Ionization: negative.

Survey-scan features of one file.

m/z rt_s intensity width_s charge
501.910 43 1.3e2 3 -
290.933 43 7.1e1 4 -
114.985 43 2.8e2 5 -
402.911 43 2.0e2 3 1
500.913 43 2.0e2 3 -
174.953 43 1.9e2 5 -
274.954 43 1.9e2 4 -
516.889 43 1.6e2 4 -
518.890 43 9.8e1 3 -
517.893 43 9.0e1 3 -
159.979 43 8.0e1 3 -
532.870 43 7.8e1 3 -
418.888 43 6.5e1 3 -
288.934 44 3.2e2 4 -
158.974 46 6.2e2 6 -
326.898 46 5.3e2 2 -
412.858 46 1.7e2 2 -
243.940 46 1.2e2 2 -
160.975 46 1.1e2 4 -
328.897 46 1.7e2 3 -
215.041 46 1.1e2 2 -
296.876 47 1.4e3 3 1
380.836 47 1.1e3 3 -
464.798 47 9.5e2 3 1
548.757 47 9.3e2 3 -
632.717 47 7.5e2 3 -
716.679 47 6.8e2 3 -
800.638 47 6.5e2 3 -
634.717 47 4.9e2 3 -
802.642 47 4.7e2 3 -
884.599 47 4.7e2 3 -
550.756 47 4.6e2 3 -
718.678 47 4.5e2 3 -
886.605 47 4.0e2 2 -
382.837 47 3.6e2 3 -
970.558 47 3.1e2 2 -
1306.411 47 2.8e2 2 -
1052.523 47 2.7e2 3 -
1136.484 47 2.6e2 2 -
1220.442 47 2.3e2 2 1
